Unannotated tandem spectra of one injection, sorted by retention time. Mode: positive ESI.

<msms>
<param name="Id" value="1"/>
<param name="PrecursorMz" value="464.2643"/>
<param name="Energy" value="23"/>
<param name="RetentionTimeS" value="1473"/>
<peakList>
  <ion mz="52.0814" intensity="15"/>
  <ion mz="170.9503" intensity="16"/>
  <ion mz="187.1324" intensity="18"/>
  <ion mz="228.9657" intensity="100"/>
</peakList>
</msms>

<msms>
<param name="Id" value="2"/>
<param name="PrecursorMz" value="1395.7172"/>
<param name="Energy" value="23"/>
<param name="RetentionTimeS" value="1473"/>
<peakList>
  <ion mz="148.0897" intensity="97"/>
  <ion mz="212.8307" intensity="86"/>
  <ion mz="244.9949" intensity="84"/>
  <ion mz="781.4844" intensity="94"/>
  <ion mz="1211.8987" intensity="100"/>
</peakList>
</msms>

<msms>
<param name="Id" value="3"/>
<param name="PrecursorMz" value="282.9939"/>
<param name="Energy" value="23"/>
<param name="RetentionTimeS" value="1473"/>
<peakList>
  <ion mz="69.4940" intensity="41"/>
  <ion mz="82.1773" intensity="51"/>
  <ion mz="110.9977" intensity="44"/>
  <ion mz="120.6919" intensity="39"/>
  <ion mz="202.0658" intensity="100"/>
  <ion mz="219.3303" intensity="40"/>
  <ion mz="266.0957" intensity="43"/>
</peakList>
</msms>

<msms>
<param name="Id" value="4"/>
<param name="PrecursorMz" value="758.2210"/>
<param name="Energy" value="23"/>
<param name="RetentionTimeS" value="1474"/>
<peakList>
  <ion mz="107.9672" intensity="7"/>
  <ion mz="149.0452" intensity="15"/>
  <ion mz="167.0554" intensity="13"/>
  <ion mz="221.0847" intensity="10"/>
  <ion mz="225.0433" intensity="9"/>
  <ion mz="239.0951" intensity="20"/>
  <ion mz="281.0511" intensity="29"/>
  <ion mz="299.0613" intensity="100"/>
  <ion mz="341.0188" intensity="17"/>
  <ion mz="355.0703" intensity="50"/>
  <ion mz="359.0290" intensity="37"/>
  <ion mz="362.2878" intensity="7"/>
  <ion mz="369.1227" intensity="7"/>
  <ion mz="415.0364" intensity="57"/>
  <ion mz="429.0881" intensity="70"/>
  <ion mz="503.1062" intensity="57"/>
  <ion mz="611.3721" intensity="6"/>
  <ion mz="758.2138" intensity="7"/>
</peakList>
</msms>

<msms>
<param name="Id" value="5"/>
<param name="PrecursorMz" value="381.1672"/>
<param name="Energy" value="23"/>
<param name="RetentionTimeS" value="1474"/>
<peakList>
  <ion mz="107.1125" intensity="6"/>
  <ion mz="228.9682" intensity="11"/>
  <ion mz="246.9897" intensity="6"/>
  <ion mz="349.8727" intensity="6"/>
  <ion mz="381.1674" intensity="100"/>
</peakList>
</msms>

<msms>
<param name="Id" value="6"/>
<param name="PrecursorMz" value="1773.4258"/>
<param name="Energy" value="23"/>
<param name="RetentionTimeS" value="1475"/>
<peakList>
  <ion mz="174.2742" intensity="15"/>
  <ion mz="196.6815" intensity="15"/>
  <ion mz="200.5687" intensity="15"/>
  <ion mz="214.7730" intensity="15"/>
  <ion mz="222.5697" intensity="14"/>
  <ion mz="228.9613" intensity="100"/>
  <ion mz="251.1469" intensity="17"/>
  <ion mz="301.8302" intensity="14"/>
  <ion mz="306.3498" intensity="17"/>
  <ion mz="351.1877" intensity="18"/>
  <ion mz="362.9608" intensity="17"/>
  <ion mz="520.2077" intensity="17"/>
  <ion mz="823.6022" intensity="18"/>
  <ion mz="1274.2444" intensity="17"/>
  <ion mz="1364.7296" intensity="19"/>
  <ion mz="1424.2910" intensity="16"/>
</peakList>
</msms>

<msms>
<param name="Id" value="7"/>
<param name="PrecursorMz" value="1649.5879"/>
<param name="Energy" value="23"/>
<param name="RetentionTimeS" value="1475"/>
<peakList>
  <ion mz="183.9768" intensity="59"/>
  <ion mz="190.7245" intensity="54"/>
  <ion mz="202.0892" intensity="100"/>
  <ion mz="228.9649" intensity="65"/>
  <ion mz="262.8914" intensity="59"/>
  <ion mz="301.3988" intensity="52"/>
  <ion mz="614.5368" intensity="64"/>
  <ion mz="1274.3436" intensity="62"/>
  <ion mz="1330.7487" intensity="62"/>
  <ion mz="1462.5573" intensity="62"/>
  <ion mz="1499.9109" intensity="66"/>
  <ion mz="1552.2009" intensity="67"/>
</peakList>
</msms>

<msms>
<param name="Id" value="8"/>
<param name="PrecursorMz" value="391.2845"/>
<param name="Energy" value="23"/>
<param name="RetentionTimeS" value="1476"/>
<peakList>
  <ion mz="77.9180" intensity="35"/>
  <ion mz="88.9785" intensity="43"/>
  <ion mz="228.9619" intensity="100"/>
  <ion mz="276.7074" intensity="39"/>
  <ion mz="306.3370" intensity="47"/>
  <ion mz="362.9073" intensity="39"/>
</peakList>
</msms>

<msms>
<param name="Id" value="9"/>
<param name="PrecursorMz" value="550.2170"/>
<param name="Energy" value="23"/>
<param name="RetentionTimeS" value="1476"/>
<peakList>
  <ion mz="88.9780" intensity="51"/>
  <ion mz="180.8239" intensity="56"/>
  <ion mz="202.0891" intensity="100"/>
  <ion mz="352.9324" intensity="51"/>
</peakList>
</msms>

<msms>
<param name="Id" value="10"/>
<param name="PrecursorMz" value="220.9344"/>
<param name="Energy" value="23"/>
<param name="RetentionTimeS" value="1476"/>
<peakList>
  <ion mz="54.9770" intensity="26"/>
  <ion mz="90.9767" intensity="100"/>
  <ion mz="136.8251" intensity="26"/>
</peakList>
</msms>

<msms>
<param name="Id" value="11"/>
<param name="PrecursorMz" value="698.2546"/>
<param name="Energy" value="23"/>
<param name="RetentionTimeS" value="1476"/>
<peakList>
  <ion mz="80.9476" intensity="93"/>
  <ion mz="114.0308" intensity="95"/>
  <ion mz="248.1869" intensity="79"/>
  <ion mz="369.1213" intensity="84"/>
  <ion mz="395.0964" intensity="79"/>
  <ion mz="410.0750" intensity="87"/>
  <ion mz="455.3688" intensity="77"/>
  <ion mz="488.0217" intensity="86"/>
  <ion mz="509.9312" intensity="93"/>
  <ion mz="552.0519" intensity="80"/>
  <ion mz="693.6776" intensity="100"/>
</peakList>
</msms>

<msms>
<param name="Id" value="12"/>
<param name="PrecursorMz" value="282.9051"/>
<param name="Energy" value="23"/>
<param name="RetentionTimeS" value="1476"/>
<peakList>
  <ion mz="95.0474" intensity="52"/>
  <ion mz="104.9595" intensity="57"/>
  <ion mz="192.9033" intensity="50"/>
  <ion mz="202.0891" intensity="100"/>
  <ion mz="228.9607" intensity="93"/>
</peakList>
</msms>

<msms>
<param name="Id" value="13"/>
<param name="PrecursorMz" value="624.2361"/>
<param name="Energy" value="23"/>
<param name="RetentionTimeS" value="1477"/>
<peakList>
  <ion mz="74.8842" intensity="78"/>
  <ion mz="140.8399" intensity="74"/>
  <ion mz="228.9608" intensity="100"/>
  <ion mz="228.9723" intensity="96"/>
  <ion mz="333.8228" intensity="83"/>
</peakList>
</msms>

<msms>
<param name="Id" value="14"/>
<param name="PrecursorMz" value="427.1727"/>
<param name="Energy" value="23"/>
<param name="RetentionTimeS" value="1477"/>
<peakList>
  <ion mz="69.7456" intensity="21"/>
  <ion mz="81.8341" intensity="21"/>
  <ion mz="98.1767" intensity="20"/>
  <ion mz="99.2310" intensity="21"/>
  <ion mz="123.4561" intensity="20"/>
  <ion mz="161.6783" intensity="19"/>
  <ion mz="228.9704" intensity="30"/>
  <ion mz="348.2709" intensity="25"/>
  <ion mz="427.1718" intensity="100"/>
</peakList>
</msms>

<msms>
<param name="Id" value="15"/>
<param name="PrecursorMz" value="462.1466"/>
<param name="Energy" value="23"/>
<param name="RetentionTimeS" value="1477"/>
<peakList>
  <ion mz="102.0951" intensity="88"/>
  <ion mz="105.0105" intensity="87"/>
  <ion mz="272.9599" intensity="90"/>
  <ion mz="371.8072" intensity="100"/>
  <ion mz="386.3313" intensity="88"/>
  <ion mz="400.3669" intensity="98"/>
  <ion mz="405.0738" intensity="91"/>
  <ion mz="448.2314" intensity="90"/>
</peakList>
</msms>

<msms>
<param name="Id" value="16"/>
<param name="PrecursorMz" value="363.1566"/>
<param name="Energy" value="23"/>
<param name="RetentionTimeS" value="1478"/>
<peakList>
  <ion mz="88.9779" intensity="16"/>
  <ion mz="114.8682" intensity="15"/>
  <ion mz="150.0771" intensity="13"/>
  <ion mz="228.9633" intensity="24"/>
  <ion mz="233.0549" intensity="20"/>
  <ion mz="318.7924" intensity="15"/>
  <ion mz="363.1559" intensity="100"/>
</peakList>
</msms>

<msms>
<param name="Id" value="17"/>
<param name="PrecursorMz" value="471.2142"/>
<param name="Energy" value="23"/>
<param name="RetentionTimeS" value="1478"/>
<peakList>
  <ion mz="73.9414" intensity="20"/>
  <ion mz="139.0618" intensity="16"/>
  <ion mz="314.3442" intensity="18"/>
  <ion mz="395.8061" intensity="16"/>
  <ion mz="428.3775" intensity="16"/>
  <ion mz="471.2125" intensity="100"/>
</peakList>
</msms>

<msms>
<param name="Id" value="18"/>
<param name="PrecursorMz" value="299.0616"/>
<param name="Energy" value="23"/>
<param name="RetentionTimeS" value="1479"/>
<peakList>
  <ion mz="151.1390" intensity="29"/>
  <ion mz="202.0657" intensity="57"/>
  <ion mz="225.1282" intensity="58"/>
  <ion mz="228.9696" intensity="100"/>
  <ion mz="299.0615" intensity="37"/>
</peakList>
</msms>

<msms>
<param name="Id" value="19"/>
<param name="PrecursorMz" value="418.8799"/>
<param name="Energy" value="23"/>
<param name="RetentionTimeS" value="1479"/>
<peakList>
  <ion mz="119.1147" intensity="41"/>
  <ion mz="122.8440" intensity="44"/>
  <ion mz="202.0659" intensity="100"/>
  <ion mz="296.7881" intensity="45"/>
</peakList>
</msms>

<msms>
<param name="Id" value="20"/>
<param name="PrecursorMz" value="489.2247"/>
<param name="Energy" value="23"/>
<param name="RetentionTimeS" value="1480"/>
<peakList>
  <ion mz="58.0509" intensity="6"/>
  <ion mz="117.8649" intensity="5"/>
  <ion mz="120.0401" intensity="5"/>
  <ion mz="148.0031" intensity="6"/>
  <ion mz="208.1382" intensity="6"/>
  <ion mz="228.9645" intensity="11"/>
  <ion mz="257.1999" intensity="6"/>
  <ion mz="283.9724" intensity="7"/>
  <ion mz="310.0699" intensity="5"/>
  <ion mz="489.2249" intensity="100"/>
</peakList>
</msms>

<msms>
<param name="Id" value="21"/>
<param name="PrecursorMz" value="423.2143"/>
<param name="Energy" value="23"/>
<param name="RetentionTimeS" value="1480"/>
<peakList>
  <ion mz="78.9514" intensity="7"/>
  <ion mz="198.0101" intensity="9"/>
  <ion mz="228.9673" intensity="17"/>
  <ion mz="423.2137" intensity="100"/>
</peakList>
</msms>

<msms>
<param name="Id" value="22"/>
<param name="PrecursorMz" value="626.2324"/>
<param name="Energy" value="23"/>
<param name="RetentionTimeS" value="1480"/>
<peakList>
  <ion mz="81.0961" intensity="46"/>
  <ion mz="160.1541" intensity="50"/>
  <ion mz="202.0890" intensity="100"/>
  <ion mz="228.9584" intensity="81"/>
  <ion mz="228.9711" intensity="70"/>
  <ion mz="256.1623" intensity="47"/>
  <ion mz="355.1248" intensity="44"/>
  <ion mz="378.6912" intensity="47"/>
  <ion mz="530.6641" intensity="47"/>
</peakList>
</msms>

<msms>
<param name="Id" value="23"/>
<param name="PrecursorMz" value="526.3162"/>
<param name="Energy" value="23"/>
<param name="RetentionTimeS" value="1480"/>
<peakList>
  <ion mz="93.9328" intensity="20"/>
  <ion mz="100.9258" intensity="22"/>
  <ion mz="202.0775" intensity="100"/>
  <ion mz="228.9654" intensity="22"/>
  <ion mz="358.7675" intensity="18"/>
  <ion mz="377.3277" intensity="18"/>
  <ion mz="407.0983" intensity="20"/>
</peakList>
</msms>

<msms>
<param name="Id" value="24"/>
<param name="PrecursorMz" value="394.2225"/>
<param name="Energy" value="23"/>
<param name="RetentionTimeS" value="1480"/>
<peakList>
  <ion mz="163.8147" intensity="16"/>
  <ion mz="183.2247" intensity="17"/>
  <ion mz="202.0778" intensity="100"/>
  <ion mz="203.0829" intensity="15"/>
  <ion mz="388.8169" intensity="17"/>
</peakList>
</msms>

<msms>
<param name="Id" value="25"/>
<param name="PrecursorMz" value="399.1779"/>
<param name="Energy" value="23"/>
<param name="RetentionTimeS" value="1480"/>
<peakList>
  <ion mz="91.9971" intensity="2"/>
  <ion mz="121.9675" intensity="2"/>
  <ion mz="164.0042" intensity="3"/>
  <ion mz="202.0779" intensity="17"/>
  <ion mz="279.9520" intensity="2"/>
  <ion mz="304.8902" intensity="3"/>
  <ion mz="399.1777" intensity="100"/>
</peakList>
</msms>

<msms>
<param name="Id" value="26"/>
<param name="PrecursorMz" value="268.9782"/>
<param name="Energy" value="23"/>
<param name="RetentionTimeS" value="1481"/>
<peakList>
  <ion mz="81.9885" intensity="21"/>
  <ion mz="107.0089" intensity="21"/>
  <ion mz="140.9571" intensity="22"/>
  <ion mz="202.0779" intensity="91"/>
  <ion mz="228.9593" intensity="100"/>
  <ion mz="228.9748" intensity="40"/>
</peakList>
</msms>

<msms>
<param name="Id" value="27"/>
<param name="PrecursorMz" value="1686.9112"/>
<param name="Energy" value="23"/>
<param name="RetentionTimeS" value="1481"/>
<peakList>
  <ion mz="411.5284" intensity="71"/>
  <ion mz="606.9588" intensity="74"/>
  <ion mz="1036.1743" intensity="80"/>
  <ion mz="1596.0260" intensity="88"/>
  <ion mz="1603.0514" intensity="100"/>
</peakList>
</msms>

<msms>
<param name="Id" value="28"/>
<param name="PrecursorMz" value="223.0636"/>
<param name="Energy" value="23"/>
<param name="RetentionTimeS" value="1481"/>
<peakList>
  <ion mz="74.0532" intensity="20"/>
  <ion mz="85.8657" intensity="20"/>
  <ion mz="110.0839" intensity="23"/>
  <ion mz="135.0805" intensity="20"/>
  <ion mz="164.1950" intensity="21"/>
  <ion mz="202.0775" intensity="100"/>
  <ion mz="223.0630" intensity="99"/>
</peakList>
</msms>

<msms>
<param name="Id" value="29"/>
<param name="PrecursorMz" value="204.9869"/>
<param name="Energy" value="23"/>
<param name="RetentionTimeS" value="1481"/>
<peakList>
  <ion mz="48.9287" intensity="10"/>
  <ion mz="66.9632" intensity="11"/>
  <ion mz="88.9782" intensity="16"/>
  <ion mz="176.8951" intensity="13"/>
  <ion mz="198.0714" intensity="9"/>
  <ion mz="202.0778" intensity="57"/>
  <ion mz="204.9869" intensity="100"/>
</peakList>
</msms>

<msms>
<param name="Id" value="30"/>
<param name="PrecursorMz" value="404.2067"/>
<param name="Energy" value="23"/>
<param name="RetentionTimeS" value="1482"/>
<peakList>
  <ion mz="52.9411" intensity="21"/>
  <ion mz="53.9113" intensity="23"/>
  <ion mz="67.9617" intensity="22"/>
  <ion mz="71.9446" intensity="18"/>
  <ion mz="202.0774" intensity="100"/>
  <ion mz="218.1687" intensity="19"/>
</peakList>
</msms>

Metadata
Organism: Homo sapiens
MS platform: Thermo Orbitrap Exploris 240
Sample: time: 72 hours post infection; treatment: HCMV infection (TB40/E-GFP); strain: HFF-hTERT fibroblasts; material: cultured fibroblast cells
Title: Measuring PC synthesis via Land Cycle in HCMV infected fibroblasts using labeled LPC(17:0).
